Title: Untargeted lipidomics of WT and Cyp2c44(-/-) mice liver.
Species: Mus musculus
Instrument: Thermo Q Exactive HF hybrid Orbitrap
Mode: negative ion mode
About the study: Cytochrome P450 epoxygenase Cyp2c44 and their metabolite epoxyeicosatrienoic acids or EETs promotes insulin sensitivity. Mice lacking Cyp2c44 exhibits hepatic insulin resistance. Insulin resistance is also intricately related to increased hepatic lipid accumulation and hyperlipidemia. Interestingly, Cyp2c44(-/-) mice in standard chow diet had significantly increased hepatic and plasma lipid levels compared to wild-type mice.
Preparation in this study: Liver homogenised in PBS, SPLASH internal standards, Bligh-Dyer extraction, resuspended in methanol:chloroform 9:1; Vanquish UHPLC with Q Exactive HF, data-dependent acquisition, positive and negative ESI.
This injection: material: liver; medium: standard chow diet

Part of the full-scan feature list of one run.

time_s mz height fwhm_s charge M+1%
92 421.2094 1.1e6 12 - -
92 473.2398 1.0e6 23 1 33
92 487.1823 9.9e5 14 - -
92 517.2298 9.7e5 18 1 29
92 341.1614 9.5e5 15 - -
92 357.1927 9.5e5 18 - -
92 471.1872 9.4e5 11 - -
92 243.1239 9.4e5 14 - -
92 445.2450 9.2e5 21 - -
92 485.2028 9.0e5 12 - -
92 529.2289 9.0e5 13 - -
92 515.2138 8.4e5 12 - -
92 365.1824 8.0e5 10 - -
92 257.1397 7.8e5 13 - -
92 261.0981 7.7e5 10 - -
92 465.2351 7.7e5 15 - -
92 321.0752 7.5e5 10 - -
92 427.1981 7.5e5 23 - -
92 561.2550 7.4e5 16 - -
92 543.2444 7.2e5 13 - -
92 573.2548 7.0e5 17 - -
92 393.2143 7.0e5 12 - -
92 507.2814 6.8e5 18 - -
92 397.1876 6.7e5 21 - -
92 420.1971 6.7e5 15 - -
92 575.2711 6.5e5 21 - -
92 295.1196 6.5e5 12 - -
92 563.2706 6.4e5 18 - -
92 545.2243 6.3e5 17 - -
92 551.2718 5.7e5 20 - -
92 267.1241 5.4e5 15 - -
92 355.1773 5.3e5 25 - -
92 437.2041 5.3e5 17 - -
92 335.1721 5.1e5 11 - -
92 371.2083 5.1e5 25 - -
92 523.2763 5.0e5 18 - -
92 603.2658 4.9e5 17 - -
92 615.2660 4.7e5 10 - -
92 607.2978 4.5e5 22 - -
92 425.1826 4.4e5 17 - -
92 379.1169 4.4e5 12 - -
92 645.3132 4.2e5 20 - -
92 333.0753 4.1e5 9 - -
92 353.1246 4.1e5 11 - -
92 485.1660 4.1e5 20 - -
92 369.1199 3.9e5 11 - -
92 423.1872 3.9e5 7 - -
92 505.1939 3.8e5 12 - -
92 521.2958 3.6e5 23 - -
92 543.2084 3.6e5 18 - -
92 523.2389 3.5e5 17 - -
92 503.1780 3.4e5 14 - -
92 483.2419 3.4e5 4 - -
92 497.2019 3.4e5 18 - -
92 601.2498 3.3e5 16 - -
92 309.1354 3.2e5 16 - -
92 335.0909 3.2e5 13 - -
92 587.2342 3.2e5 16 - -
92 381.1573 3.1e5 22 - -
92 303.1821 3.0e5 16 - -
92 573.2180 2.9e5 7 - -
92 337.1303 2.8e5 15 - -
92 381.1778 2.7e5 7 - -
93 463.2198 1.4e6 17 1 25
93 429.2138 1.2e6 25 1 27
93 419.2296 1.2e6 26 - -
93 471.2239 1.1e6 17 1 31
93 281.1022 1.1e6 8 - -
93 519.2457 1.0e6 19 1 25
93 515.2497 9.2e5 18 1 29
93 339.1458 9.0e5 16 - -
93 545.2592 8.1e5 17 - -
93 477.1989 7.9e5 13 - -
93 519.2814 7.9e5 24 - -
93 455.1926 7.5e5 19 - -
93 507.2457 7.5e5 19 - -
93 463.2562 7.3e5 18 - -
93 589.2865 6.6e5 20 - -
93 547.2749 6.5e5 24 - -
93 513.2329 6.4e5 17 - -
93 415.2347 6.3e5 25 - -
93 557.2589 6.2e5 13 - -
93 391.2135 6.2e5 6 - -
93 587.2699 5.9e5 19 - -
93 601.2856 5.9e5 12 - -
93 353.1616 5.4e5 16 - -
93 469.2070 5.1e5 19 - -
93 407.2297 5.0e5 16 - -
93 481.2292 5.0e5 18 - -
93 527.2491 4.9e5 17 - -
93 307.0962 4.7e5 11 - -
93 411.1663 4.5e5 15 - -
93 495.2454 4.4e5 18 - -
93 231.1240 4.4e5 12 - -
93 375.2393 4.1e5 8 - -
93 585.2534 4.0e5 18 - -
93 575.2342 3.7e5 16 - -
93 589.2499 3.6e5 19 - -
93 577.3235 3.6e5 22 - -
93 429.2307 3.5e5 4 - -
93 432.2330 3.4e5 18 - -
93 511.2179 3.3e5 15 - -
93 467.2498 3.2e5 6 - -
93 495.2814 3.2e5 16 - -
93 629.2817 3.1e5 17 - -
93 631.3331 2.9e5 24 - -
93 619.2611 2.6e5 16 - -
94 299.1508 1.2e6 13 - -
94 503.2506 1.2e6 20 1 27
94 491.2508 1.0e6 19 1 27
94 501.2346 1.0e6 18 1 34
94 475.2555 8.3e5 21 - -
94 487.2552 8.2e5 24 - -
94 547.2405 8.2e5 16 - -
94 529.2645 7.9e5 15 - -
94 485.2394 7.5e5 18 - -
94 559.2755 7.2e5 17 1 42
94 561.2917 7.2e5 25 - -
94 423.2248 5.8e5 12 - -
94 509.2604 5.8e5 24 - -
94 603.3023 5.7e5 16 - -
94 577.2869 5.7e5 25 - -
94 571.2749 5.6e5 16 - -
94 573.2909 5.6e5 24 - -
94 311.1510 5.4e5 17 - -
94 575.3076 5.1e5 24 - -
94 345.1926 5.0e5 18 - -
94 289.1662 5.0e5 12 - -
94 543.2813 5.0e5 16 - -
94 591.2659 4.9e5 20 - -
94 633.3133 4.8e5 20 - -
94 447.2612 4.8e5 25 - -
94 541.2655 4.4e5 9 - -
94 533.2955 4.4e5 8 - -
94 499.2553 4.3e5 25 - -
94 615.3011 4.2e5 17 - -
94 605.3182 4.2e5 21 - -
94 647.3290 4.0e5 19 - -
94 483.2232 4.0e5 20 - -
94 593.3186 4.0e5 23 - -
94 585.2903 3.9e5 12 - -
94 589.3236 3.9e5 22 - -
94 416.2021 3.7e5 16 - -
94 599.2692 3.7e5 11 - -
94 507.2082 3.5e5 18 - -
94 563.2341 3.4e5 15 - -
94 539.2706 3.3e5 12 - -
94 647.2926 3.0e5 19 - -
94 581.3185 3.0e5 16 - -
94 579.2651 3.0e5 15 - -
94 279.1243 2.8e5 15 - -
94 506.2334 2.7e5 11 - -
94 569.2588 2.7e5 14 - -
94 235.0978 2.7e5 9 - -
94 553.2874 2.6e5 14 - -
94 337.1064 2.5e5 14 - -
95 363.2034 1.1e6 15 - -
95 517.2656 9.2e5 24 - -
95 493.2663 8.9e5 25 - -
95 491.2866 7.0e5 17 - -
95 377.2190 6.6e5 12 - -
95 591.3027 6.5e5 26 - -
95 383.1721 6.0e5 18 - -
95 549.2917 5.6e5 25 - -
95 617.2815 5.0e5 16 - -
95 587.3064 5.0e5 10 - -
95 605.2817 4.9e5 24 - -
95 351.1215 4.9e5 11 - -
95 509.2236 4.8e5 12 - -
95 451.2562 4.8e5 15 - -
95 619.2973 4.7e5 19 - -
95 571.2384 4.4e5 12 - -
95 227.1293 4.2e5 31 - -
95 617.3178 4.1e5 22 - -
95 631.2975 4.1e5 20 - -
95 661.3448 3.7e5 14 - -
95 621.3136 3.7e5 17 - -
95 555.2428 3.6e5 16 - -
95 619.3339 3.5e5 23 - -
95 661.3084 3.4e5 20 - -
95 565.2495 3.4e5 18 - -
95 577.2499 3.3e5 18 - -
95 643.2980 3.2e5 17 - -
95 565.3233 3.2e5 20 - -
95 675.3240 3.1e5 15 - -
95 649.3081 3.0e5 22 - -
95 629.3175 3.0e5 15 - -
95 561.2187 3.0e5 16 - -
95 673.3089 2.7e5 12 - -
95 349.1053 2.5e5 9 - -
96 493.2301 1.2e6 16 1 25
96 549.2563 7.7e5 21 - -
96 477.2712 7.2e5 29 1 25
96 537.2560 7.2e5 16 - -
96 531.2802 6.6e5 19 - -
96 283.1557 4.0e5 23 - -
96 281.1400 3.4e5 24 - -
96 439.1977 3.3e5 21 - -
96 541.2278 3.3e5 19 - -
96 393.1326 3.0e5 14 - -
